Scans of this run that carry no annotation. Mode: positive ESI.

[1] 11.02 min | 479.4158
m/z | intensity
88.113 | 100
89.117 | 22

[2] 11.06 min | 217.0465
m/z | intensity
54.991 | 5
56.968 | 3
71.952 | 2
97.993 | 4
98.976 | 100
111.048 | 1
115.957 | 1
115.967 | 4
116.948 | 1
116.976 | 3
116.988 | 7
133.978 | 5
138.966 | 2
155.071 | 4
157.023 | 5
157.034 | 2
157.975 | 4
158.012 | 93
175.027 | 2
175.987 | 9
176.022 | 12
180.975 | 2
193.998 | 2
217.050 | 6

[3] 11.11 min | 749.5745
m/z | intensity
161.132 | 4
189.158 | 12
229.195 | 7
321.221 | 29
339.222 | 9
341.098 | 9
369.348 | 77
381.231 | 28
645.296 | 6
648.541 | 6
663.244 | 20
671.318 | 3
732.743 | 10
749.574 | 100

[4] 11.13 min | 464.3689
m/z | intensity
74.098 | 100
88.114 | 22
102.128 | 5
149.021 | 8
149.030 | 3
149.045 | 2
165.051 | 2
171.133 | 8
171.145 | 3
223.061 | 3
274.974 | 2
289.189 | 3
316.963 | 2
334.012 | 3
341.006 | 2
341.022 | 3
343.015 | 24
345.059 | 3
359.940 | 4
361.026 | 7
381.294 | 2
382.300 | 5
391.281 | 3
403.939 | 3
420.019 | 4
429.082 | 11
429.305 | 4
431.093 | 18
447.109 | 8
447.125 | 6
447.148 | 3
447.216 | 9
447.324 | 5
447.342 | 3
447.356 | 2
464.369 | 93

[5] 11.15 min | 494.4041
m/z | intensity
60.082 | 2
88.113 | 4
102.128 | 100
103.131 | 42
104.134 | 5
274.953 | 1
327.256 | 1
327.267 | 5
373.962 | 2
374.940 | 1
385.026 | 2
385.067 | 1
390.005 | 1
413.083 | 2
413.263 | 1
477.187 | 3
494.408 | 33

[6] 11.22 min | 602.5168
m/z | intensity
88.114 | 56
102.125 | 5
102.133 | 2
412.353 | 9
427.308 | 2
441.381 | 18
483.370 | 6
585.497 | 6
602.518 | 100

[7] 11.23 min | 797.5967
m/z | intensity
133.098 | 1
135.116 | 1
147.116 | 4
158.014 | 1
161.126 | 2
175.147 | 1
179.181 | 2
189.166 | 2
201.166 | 1
203.176 | 2
215.180 | 1
233.224 | 4
257.222 | 2
259.252 | 2
287.278 | 1
309.208 | 9
310.220 | 2
313.304 | 2
327.202 | 2
368.247 | 1
369.229 | 14
369.351 | 100
370.354 | 1
387.244 | 7
524.485 | 2
552.501 | 2
737.541 | 12
737.577 | 52
746.527 | 2
748.501 | 3
755.583 | 35
756.575 | 3
764.508 | 2
797.602 | 49

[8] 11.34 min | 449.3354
m/z | intensity
59.063 | 100
59.083 | 3
88.111 | 2
102.132 | 4
160.957 | 4
362.965 | 1
367.165 | 2
367.238 | 14
369.297 | 7
380.957 | 5
389.071 | 5

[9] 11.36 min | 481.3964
m/z | intensity
88.113 | 100
89.117 | 51
90.120 | 6
149.028 | 6
256.965 | 15
256.996 | 5
257.011 | 2
275.007 | 6
316.902 | 14
334.941 | 6
338.967 | 33
361.024 | 11
377.205 | 3
384.890 | 6
403.261 | 37
413.264 | 45
420.826 | 6
420.907 | 12
420.973 | 49
421.218 | 3
446.355 | 6
463.248 | 3
481.397 | 54

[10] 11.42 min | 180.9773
m/z | intensity
54.986 | 14
56.965 | 5
62.931 | 1
63.931 | 6
64.930 | 9
71.954 | 3
81.958 | 13
98.894 | 4
98.976 | 100
103.958 | 7
105.031 | 2
105.952 | 7
116.987 | 6
121.121 | 4
121.962 | 16
122.976 | 10
122.985 | 13
123.092 | 8
139.931 | 8
139.968 | 18
139.976 | 6
140.004 | 48
140.990 | 10
150.987 | 21
162.981 | 2
163.968 | 18
180.979 | 33

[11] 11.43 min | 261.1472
m/z | intensity
88.110 | 5
97.991 | 2
98.976 | 100
99.977 | 25
100.980 | 8
101.058 | 4
116.002 | 3
116.988 | 17
119.090 | 3
140.001 | 42
140.963 | 7
140.977 | 7
141.002 | 8
142.033 | 25
158.994 | 27
159.032 | 34
160.000 | 20
160.036 | 5
161.098 | 2
177.016 | 2
177.044 | 5
178.011 | 2
178.048 | 3
200.963 | 16
201.015 | 3
201.029 | 7
201.065 | 14
201.100 | 7
220.004 | 2
220.024 | 4
220.054 | 14
226.180 | 11

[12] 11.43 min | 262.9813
m/z | intensity
83.000 | 4
98.974 | 3
101.010 | 10
101.950 | 9
102.970 | 1
104.992 | 48
105.031 | 3
111.006 | 3
138.969 | 1
142.975 | 3
143.006 | 1
143.016 | 2
143.033 | 6
143.051 | 8
161.026 | 1
161.070 | 7
164.955 | 1
179.002 | 1
180.020 | 2
180.953 | 2
180.976 | 9
184.978 | 5
202.971 | 1
203.020 | 1
203.038 | 2
203.060 | 3
203.069 | 2
203.092 | 2
203.113 | 3
220.960 | 1
220.979 | 2
221.016 | 3
244.928 | 2
262.982 | 100

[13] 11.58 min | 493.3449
m/z | intensity
60.083 | 2
102.128 | 100
103.131 | 26
327.252 | 5
349.238 | 5
411.095 | 1
412.091 | 1
414.974 | 1
493.350 | 67

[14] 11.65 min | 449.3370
m/z | intensity
59.063 | 85
102.129 | 3
104.993 | 3
149.020 | 2
300.936 | 2
300.990 | 2
328.924 | 1
348.132 | 2
367.249 | 11
388.929 | 5
414.342 | 4
432.343 | 2
449.342 | 100

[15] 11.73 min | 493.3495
m/z | intensity
60.084 | 3
102.128 | 100
103.131 | 26
127.112 | 1
327.257 | 4
349.237 | 3
476.306 | 2
493.348 | 67

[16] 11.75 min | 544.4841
m/z | intensity
57.072 | 1
71.087 | 1
127.111 | 4
155.142 | 6
327.252 | 8
355.284 | 100
383.315 | 62

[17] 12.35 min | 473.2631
m/z | intensity
59.063 | 22
102.129 | 1
301.140 | 5
412.899 | 8
413.028 | 7
413.166 | 12
413.264 | 68
414.261 | 5
414.275 | 2
415.277 | 8
473.263 | 100

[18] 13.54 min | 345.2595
m/z | intensity
57.073 | 1
59.062 | 1
88.112 | 2
98.979 | 3
104.992 | 23
127.112 | 3
138.968 | 7
153.068 | 2
154.915 | 1
165.006 | 2
180.979 | 9
181.013 | 34
196.964 | 2
199.025 | 22
201.147 | 7
216.032 | 2
222.905 | 1
225.003 | 4
229.093 | 1
241.037 | 1
241.072 | 5
243.013 | 3
252.050 | 2
258.279 | 3
262.982 | 100
263.057 | 2
284.954 | 5
285.059 | 7
285.106 | 2
286.947 | 1
302.978 | 4
327.251 | 21
327.953 | 1
328.082 | 59
328.207 | 8
345.261 | 4

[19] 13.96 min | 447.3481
m/z | intensity
57.073 | 5
71.087 | 7
102.128 | 14
141.165 | 3
149.024 | 100
151.098 | 4
167.035 | 17
220.970 | 3
258.178 | 8
285.172 | 5
286.174 | 8
286.197 | 4
299.028 | 8
300.987 | 2
307.193 | 8
308.994 | 19
317.031 | 15
327.007 | 11
328.255 | 9
333.300 | 15
342.245 | 7
342.970 | 13
342.998 | 23
345.015 | 7
350.333 | 4
360.941 | 9
361.007 | 7
365.136 | 26
386.933 | 5
387.025 | 23
387.116 | 12
406.317 | 7
412.350 | 52
429.107 | 2
447.351 | 67

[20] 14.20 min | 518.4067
m/z | intensity
57.073 | 4
127.112 | 9
128.114 | 5
129.117 | 1
155.144 | 3
156.146 | 3
263.055 | 1
327.206 | 1
327.253 | 23
328.257 | 42
329.259 | 48
355.285 | 28
356.288 | 72
357.229 | 11
357.290 | 100
371.242 | 2
399.276 | 5
421.354 | 3
438.378 | 4
458.294 | 1
483.336 | 3
483.370 | 1
501.398 | 1

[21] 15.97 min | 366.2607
m/z | intensity
88.113 | 66
102.127 | 2
201.047 | 10
220.970 | 3
261.998 | 4
263.018 | 6
264.987 | 3
279.093 | 100
325.145 | 2
331.259 | 4
349.247 | 3
349.295 | 7
349.315 | 1

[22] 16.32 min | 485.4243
m/z | intensity
59.064 | 55
88.115 | 12
240.954 | 12
266.989 | 23
298.994 | 18
338.945 | 19
338.963 | 5
364.984 | 5
380.995 | 89
424.976 | 91
425.001 | 37
485.428 | 100

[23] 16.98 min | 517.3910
m/z | intensity
57.072 | 4
127.111 | 8
128.115 | 3
155.143 | 3
156.146 | 2
323.225 | 1
327.252 | 32
328.256 | 53
355.285 | 43
356.288 | 100
384.318 | 2
457.285 | 2

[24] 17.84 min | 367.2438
m/z | intensity
59.062 | 2
88.114 | 7
89.118 | 3
104.992 | 1
128.957 | 1
164.922 | 3
202.046 | 2
220.970 | 8
263.018 | 9
279.088 | 4
280.096 | 19
280.896 | 3
281.027 | 1
284.952 | 1
367.246 | 100

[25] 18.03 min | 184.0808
m/z | intensity
82.999 | 100
83.022 | 5
101.007 | 86
111.005 | 23
119.015 | 6
124.024 | 64
142.034 | 72
143.055 | 49
143.064 | 13
161.062 | 21

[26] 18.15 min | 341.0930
m/z | intensity
91.054 | 6
98.974 | 5
130.929 | 11
152.060 | 10
158.906 | 4
158.999 | 25
160.984 | 6
165.091 | 3
172.960 | 5
177.010 | 9
180.982 | 1
192.984 | 7
200.970 | 1
210.864 | 3
214.956 | 25
214.977 | 3
216.940 | 1
218.931 | 1
218.942 | 4
219.008 | 1
219.017 | 7
220.948 | 3
228.092 | 3
229.037 | 8
236.932 | 3
240.987 | 6
247.053 | 3
258.962 | 2
272.862 | 2
280.989 | 7
281.021 | 5
296.867 | 3
296.957 | 30
313.942 | 5
314.963 | 2
341.096 | 100

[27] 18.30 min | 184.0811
m/z | intensity
82.999 | 100
101.008 | 90
119.018 | 21
124.024 | 54
142.037 | 14
143.020 | 14
143.053 | 41
161.030 | 11
161.060 | 22
166.049 | 11
184.083 | 30

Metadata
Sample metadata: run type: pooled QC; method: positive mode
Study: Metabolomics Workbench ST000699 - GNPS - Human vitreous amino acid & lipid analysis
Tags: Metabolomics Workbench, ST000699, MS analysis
